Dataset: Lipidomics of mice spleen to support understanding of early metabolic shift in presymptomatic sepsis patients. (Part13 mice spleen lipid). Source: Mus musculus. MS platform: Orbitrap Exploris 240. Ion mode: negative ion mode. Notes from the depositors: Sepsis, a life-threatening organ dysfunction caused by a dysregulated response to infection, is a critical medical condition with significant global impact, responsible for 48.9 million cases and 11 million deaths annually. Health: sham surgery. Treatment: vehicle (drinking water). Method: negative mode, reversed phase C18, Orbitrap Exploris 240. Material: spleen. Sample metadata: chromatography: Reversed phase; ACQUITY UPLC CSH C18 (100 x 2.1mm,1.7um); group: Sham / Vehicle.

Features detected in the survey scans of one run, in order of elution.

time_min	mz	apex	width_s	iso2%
9.17	766.539	3.9e5	12	-
9.17	1482.090	3.7e5	10	-
9.17	862.519	3.5e5	11	-
9.17	878.486	3.3e5	17	-
9.17	836.518	2.7e5	12	-
9.17	892.539	2.4e5	11	40
9.17	898.493	2.1e5	10	-
9.17	1037.474	1.9e5	12	-
9.17	1106.463	1.6e5	13	-
9.17	1039.480	1.5e5	10	-
9.17	940.534	1.4e5	11	-
9.17	984.544	1.4e5	18	-
9.18	768.531	8.4e5	12	46
9.18	884.502	1.6e5	14	-
9.19	221.025	7.7e5	71	-
9.19	969.485	2.6e5	10	-
9.20	1044.492	2.0e5	14	-
9.20	946.473	1.8e5	17	-
9.20	760.528	1.3e5	11	-
9.21	815.599	2.5e5	12	-
9.21	879.489	1.8e5	16	-
9.21	860.541	1.7e5	11	-
9.24	814.595	4.8e5	12	-
9.24	881.609	2.1e5	15	-
9.27	249.978	6.2e5	17	-
9.27	215.868	6.0e5	13	-
9.27	235.926	6.0e5	27	-
9.27	239.949	5.9e5	5	-
9.27	225.897	5.5e5	3	-
9.27	217.865	4.1e5	13	-
9.27	229.921	3.4e5	13	-
9.27	231.932	2.5e5	35	-
9.27	231.918	1.9e5	14	-
9.27	241.946	1.9e5	3	-
9.27	227.894	1.8e5	5	-
9.27	205.988	1.4e5	17	-
9.28	229.874	2.4e5	133	-
9.30	494.245	1.5e5	48	-
9.30	863.566	1.5e5	8	-
9.31	494.106	1.4e5	13	32
9.36	299.002	4.2e5	130	-
9.36	252.997	1.7e5	26	-
9.37	210.950	9.2e5	131	-
9.37	256.955	7.9e5	131	-
9.37	204.974	1.6e5	72	-
9.40	346.018	2.7e5	45	-
9.40	271.921	1.9e5	49	-
9.40	877.214	1.3e5	27	-
9.41	725.531	3.7e5	12	-
9.41	1064.491	2.1e5	16	-
9.41	878.215	1.2e5	11	-
9.43	1090.125	1.9e5	11	-
9.43	995.502	1.8e5	15	-
9.44	724.528	8.0e5	13	-
9.44	1009.550	2.1e5	14	-
9.44	992.493	1.4e5	18	-
9.44	919.558	1.4e5	13	-
9.45	934.533	1.0e6	15	17
9.45	1086.129	9.9e5	10	66
9.45	1085.128	8.9e5	11	-
9.45	794.547	6.6e5	14	-
9.45	940.549	4.9e5	14	-
9.45	856.537	3.5e5	12	-
9.45	796.546	3.1e5	16	-
9.45	888.536	2.2e5	14	-
9.45	1063.489	1.5e5	15	-
9.45	864.531	1.4e5	13	-
9.46	1002.520	5.7e5	15	-
9.46	924.508	2.0e5	13	-
9.46	801.613	1.9e5	10	17
9.46	1018.493	1.3e5	13	-
9.48	821.565	2.7e5	15	-
9.48	1132.479	1.7e5	15	-
9.48	918.555	1.7e5	15	-
9.49	1070.508	2.5e5	16	-
9.49	863.533	1.4e5	12	-
9.49	1008.538	1.4e5	16	-
9.49	956.523	1.4e5	16	-
9.50	889.251	1.8e5	9	56
9.51	933.214	3.2e5	9	74
9.51	1030.115	2.0e5	10	-
9.52	948.180	2.1e5	12	-
9.52	1032.121	1.9e5	10	-
9.52	1025.201	1.8e5	9	-
9.52	1012.193	1.3e5	7	39
9.53	1022.096	1.3e5	11	-
9.54	1006.124	8.2e5	10	82
9.54	996.095	4.3e5	9	90
9.54	889.196	3.2e5	10	85
9.54	960.078	3.0e5	7	-
9.54	1004.217	1.6e5	8	74
9.54	996.188	1.6e5	10	-
9.55	943.183	7.6e5	11	-
9.55	962.079	4.1e5	7	62
9.55	977.171	3.1e5	11	84
9.55	1031.118	1.5e5	10	-
9.56	945.182	8.9e5	10	45
9.56	921.150	4.4e5	11	76
9.56	875.144	3.2e5	13	75
9.56	863.163	2.6e5	10	64
9.56	966.208	2.0e5	10	-
9.56	372.901	1.3e5	14	-
9.58	970.202	5.0e5	10	69
9.58	760.528	2.9e5	10	15
9.58	827.628	1.8e5	11	-
9.60	999.093	2.8e5	9	44
9.60	1081.144	1.8e5	8	42
9.60	352.853	1.7e5	3	-
9.60	992.073	1.6e5	9	47
9.60	1080.143	1.5e5	9	-
9.60	1057.045	1.4e5	7	-
9.60	1048.013	1.3e5	9	-
9.61	1095.219	1.8e5	10	100
9.61	255.822	1.5e5	10	-
9.62	1019.200	1.3e5	9	-
9.63	774.544	7.0e5	11	-
9.63	257.819	1.4e5	11	-
9.64	981.225	2.6e5	11	84
9.65	801.126	3.1e5	12	-
9.65	595.100	2.3e5	13	40
9.66	661.369	8.3e5	8	63
9.66	697.346	2.0e5	8	88
9.67	1028.160	2.8e5	25	-
9.68	810.526	2.1e5	9	-
9.68	595.487	1.6e5	8	-
9.68	834.527	1.4e5	10	-
9.68	872.498	1.4e5	8	-
9.69	652.473	4.9e5	7	9
9.69	608.506	1.3e5	7	-
9.70	671.398	9.7e5	8	36
9.70	681.427	5.4e5	8	10
9.70	743.138	2.6e5	11	-
9.70	536.504	2.0e5	7	-
9.70	1120.523	1.5e5	16	-
9.70	878.215	1.5e5	9	-
9.72	1085.128	1.0e6	9	-
9.72	1013.089	4.7e5	8	-
9.72	951.232	1.6e5	10	72
9.73	776.557	3.0e5	12	-
9.74	990.565	3.5e5	12	19
9.74	744.140	1.9e5	10	45
9.74	877.214	1.6e5	10	-
9.74	968.571	1.4e5	13	-
9.74	974.522	1.3e5	14	-
9.75	1086.129	1.0e6	9	60
9.75	858.526	6.7e5	12	-
9.75	1015.088	4.3e5	9	34
9.75	593.122	2.8e5	10	-
9.75	1090.124	2.1e5	9	28
9.75	926.514	1.7e5	12	40
9.75	507.121	1.3e5	9	-
9.76	461.116	3.3e5	9	29
9.76	912.549	1.8e5	12	-
9.76	297.047	1.8e5	12	-
9.77	984.548	7.5e5	12	20
9.77	844.562	5.2e5	12	44
9.77	920.496	4.1e5	11	17
9.77	1052.536	3.6e5	13	-
9.77	906.554	2.2e5	12	24
9.77	871.580	2.2e5	12	-
9.77	1114.507	1.7e5	12	-
9.77	1059.566	1.3e5	11	-
9.78	859.529	3.3e5	12	-
9.78	938.553	1.6e5	12	-
9.78	227.894	1.4e5	4	-
9.79	960.548	1.9e5	15	-
9.79	988.484	1.9e5	13	-
9.81	898.578	3.4e5	16	20
9.82	992.073	4.2e5	8	77
9.84	1056.043	3.3e5	9	105
9.84	996.076	2.9e5	12	-
9.84	1040.120	2.5e5	11	48
9.84	1060.040	1.5e5	9	-
9.85	1037.119	3.8e5	9	-
9.85	982.043	3.2e5	9	107
9.86	963.119	5.4e5	9	76
9.86	977.150	2.2e5	9	68
9.87	1026.162	4.8e5	10	-
9.87	1059.042	2.4e5	9	-
9.88	1048.012	4.4e5	9	53
9.88	1046.013	3.1e5	9	-
9.88	1038.120	3.1e5	10	-
9.88	816.555	2.2e5	10	-
9.88	986.042	2.1e5	9	69
9.88	985.041	2.1e5	9	-
9.89	948.593	1.3e5	11	-
9.90	1071.166	5.3e5	10	96
9.91	690.508	2.9e5	11	-
9.92	1139.154	2.1e5	10	97
9.95	221.842	5.4e5	36	-
9.95	736.528	2.9e5	11	14
9.95	967.110	1.5e5	13	-
9.96	793.554	3.7e5	23	-
9.96	968.104	1.5e5	11	-
9.97	341.049	2.8e5	39	-
9.97	255.822	2.1e5	34	-
9.98	207.837	4.6e5	35	-
9.98	205.840	4.3e5	35	-
9.98	263.889	1.9e5	37	-
9.98	209.834	1.6e5	35	-
9.99	257.819	2.0e5	34	-
10.00	492.109	1.6e5	36	-
10.01	219.845	8.1e5	35	-
10.05	748.528	8.3e5	12	-
10.06	1097.198	2.0e5	9	85
10.06	1083.120	1.3e5	11	-
10.07	1021.183	3.4e5	11	58
10.07	1020.182	2.9e5	9	-
10.08	1019.181	2.6e5	9	-
10.08	504.135	1.7e5	49	-
10.09	743.139	3.5e5	11	53
10.09	983.205	3.0e5	11	92
10.09	494.106	1.6e5	35	-
10.10	766.539	2.4e5	11	14
10.12	555.384	2.0e5	9	-
10.12	817.158	1.5e5	9	-
10.12	1137.065	1.4e5	12	-
10.14	1093.058	1.7e5	11	-
10.14	838.599	1.5e5	11	-
10.15	1028.536	3.6e5	12	-
10.15	724.528	3.5e5	12	-
10.15	595.101	3.3e5	9	40
10.15	1029.194	2.9e5	5	-
10.15	1038.117	2.9e5	10	-
10.15	1036.117	2.8e5	9	-
10.15	1001.172	2.7e5	9	-
10.15	608.526	2.4e5	8	-
10.15	772.594	2.1e5	9	-
10.15	888.550	1.8e5	12	46
10.15	1127.168	1.6e5	11	-
10.16	820.562	3.8e5	12	45
10.16	1074.093	3.7e5	11	47
10.16	1100.088	3.6e5	9	90
10.16	966.565	3.1e5	13	-
10.16	1082.189	2.5e5	10	25
10.16	847.581	1.7e5	13	-
10.16	1136.064	1.6e5	12	-
10.17	803.105	6.4e5	9	70
10.17	1007.165	5.5e5	11	86
10.17	1079.188	4.3e5	11	93
10.17	1138.063	1.9e5	12	70
10.17	1011.203	1.8e5	8	78
10.17	1092.058	1.8e5	11	-
10.17	914.552	1.3e5	11	-
10.17	1091.062	1.3e5	11	-
10.18	960.549	6.3e5	11	15
10.18	1037.118	3.7e5	8	-
10.18	1072.094	3.4e5	11	-
10.18	1003.170	3.1e5	10	47
10.18	882.553	1.9e5	11	29
10.18	1128.168	1.7e5	10	58
10.18	1094.057	1.4e5	11	36
10.19	1103.086	2.8e5	9	34
10.19	1096.524	1.9e5	13	25
10.19	784.511	1.7e5	15	-
10.19	1031.189	1.7e5	9	-
10.19	1053.167	1.4e5	16	89
10.20	1090.507	1.5e5	11	-
10.24	856.606	7.6e5	19	16
10.27	953.121	2.7e5	12	-
10.27	1140.154	2.6e5	9	-
10.27	1063.136	1.4e5	11	-
10.28	954.122	2.6e5	11	53
10.28	1207.060	1.4e5	9	-
10.28	1187.135	1.4e5	10	102
10.29	261.892	2.6e5	35	-
10.30	1141.153	2.8e5	9	-
10.30	1139.153	2.8e5	9	-
10.30	1198.029	2.5e5	9	-
10.30	1208.059	1.8e5	9	-
10.30	1088.160	1.8e5	6	86
10.30	1200.028	1.6e5	8	39
10.30	303.939	1.3e5	32	-
10.30	1061.138	1.3e5	9	-
10.31	1206.060	1.3e5	9	-
10.32	1196.030	1.6e5	9	-
10.33	1199.030	1.9e5	9	-
10.33	935.110	1.3e5	17	-
10.37	918.051	1.6e5	5	54
10.38	926.080	4.9e5	6	102
10.38	936.110	3.7e5	8	101
10.38	986.046	2.1e5	6	-
10.39	736.528	6.2e5	10	21
10.39	917.185	5.6e5	7	63
10.39	988.044	3.2e5	6	50
10.39	996.082	2.9e5	7	93
10.39	922.078	2.4e5	6	106
10.39	1006.123	2.4e5	8	75
10.39	310.931	1.5e5	41	-
10.40	903.152	3.4e5	7	70
10.40	774.544	1.4e5	17	-
10.40	508.876	1.3e5	18	-
10.40	1009.120	1.3e5	7	47
10.41	977.157	2.4e5	6	79
10.41	933.108	1.9e5	7	-
10.41	943.183	1.5e5	7	-
10.42	1085.127	6.2e5	8	108
10.42	1130.111	1.8e5	22	-
10.42	889.194	1.4e5	10	-
10.43	1110.106	1.0e6	20	-
10.43	789.612	2.0e5	10	-
10.44	907.207	1.0e6	8	67
10.44	967.193	5.2e5	7	-
10.44	762.566	5.0e5	10	-
10.44	727.107	3.8e5	7	-
10.44	729.106	2.3e5	10	-
10.44	1013.199	1.8e5	8	-
10.44	1067.220	1.7e5	16	-
10.44	1192.156	1.7e5	5	-
10.44	932.106	1.5e5	12	-
10.44	1122.180	1.3e5	4	-
10.45	789.143	2.2e5	10	-
10.45	875.145	2.2e5	8	-
10.45	1152.127	1.7e5	15	-
10.45	1072.146	1.6e5	12	-
10.45	1158.148	1.5e5	6	-
10.46	1145.198	3.2e5	6	-
10.46	954.458	1.8e5	12	-
10.46	462.116	1.4e5	7	-
10.47	1165.123	6.1e5	15	-
10.47	461.116	2.7e5	10	-
10.47	1011.200	2.4e5	5	-
10.47	1169.117	2.2e5	14	-
10.47	911.462	2.2e5	13	-
10.47	201.071	2.1e5	12	-
10.47	1070.217	2.1e5	16	-
10.47	877.143	2.0e5	6	-
10.47	507.121	1.7e5	12	-
10.47	1178.151	1.7e5	13	-
10.47	934.106	1.6e5	10	-
10.47	1108.174	1.6e5	14	-
10.47	1030.173	1.5e5	8	-
10.47	913.478	1.3e5	13	-
10.49	897.500	9.5e5	11	-
10.49	964.483	9.3e5	12	23
10.49	1166.122	7.4e5	16	-
10.49	902.513	7.2e5	12	-
10.49	965.195	6.0e5	8	-
10.49	1138.243	3.4e5	14	-
10.49	203.074	3.4e5	10	-
10.49	851.512	3.3e5	12	-
10.49	728.108	2.6e5	9	-
10.49	1131.115	2.4e5	21	-
10.49	1094.442	2.3e5	14	-
10.49	1059.231	2.1e5	9	76
10.49	1081.170	2.1e5	10	-
10.49	980.457	1.9e5	11	-
10.49	957.465	1.9e5	10	-
10.49	1044.174	1.4e5	14	-
10.49	914.473	1.3e5	12	-
10.49	949.509	1.3e5	3	-
10.49	1100.458	1.3e5	13	-
10.49	791.143	1.3e5	5	-
10.49	790.614	1.3e5	8	-
10.50	225.025	8.5e5	10	-
10.50	389.093	8.0e5	9	-
10.50	1054.248	7.2e5	12	-
10.50	824.497	4.2e5	12	43
10.50	1050.251	4.0e5	8	-
10.50	1026.446	3.2e5	12	-
10.50	1146.198	3.1e5	14	-
10.50	1141.230	2.3e5	16	-
10.50	880.520	2.1e5	13	-
10.50	892.484	1.9e5	10	-
10.50	768.499	1.6e5	9	-
10.50	948.455	1.4e5	7	-
10.51	203.087	7.7e5	12	-
10.51	1175.151	4.4e5	12	-
10.51	850.500	2.9e5	12	-
10.51	919.496	2.0e5	6	-
10.51	241.063	1.5e5	10	-
10.51	1208.168	1.5e5	13	-
10.51	1018.153	1.5e5	8	-
10.51	1154.129	1.4e5	14	-
10.51	1122.134	1.4e5	16	-
10.52	1164.123	5.8e5	15	-
10.52	912.467	2.6e5	8	-
10.52	1140.080	2.5e5	27	-
10.52	1102.117	2.3e5	18	-
10.52	881.522	2.2e5	10	-
10.52	299.044	2.2e5	10	-
10.52	1086.251	1.8e5	8	-
10.52	227.493	1.8e5	10	-
10.52	1080.173	1.8e5	11	-
10.52	1133.123	1.7e5	11	-
10.52	1184.126	1.6e5	16	-
10.52	1162.428	1.4e5	13	-
10.52	952.142	1.4e5	11	-
10.53	836.532	4.1e5	10	-
10.53	298.047	3.1e5	9	-
10.53	928.514	2.4e5	11	-
10.53	1033.474	2.4e5	11	-
10.53	1056.246	2.1e5	10	-
10.53	390.095	2.1e5	6	-
10.53	1071.145	1.8e5	13	-
10.53	981.467	1.8e5	10	-
10.53	1027.440	1.7e5	10	-
10.53	948.507	1.5e5	14	-
10.54	769.548	7.6e5	12	-
10.54	1033.247	4.1e5	9	-
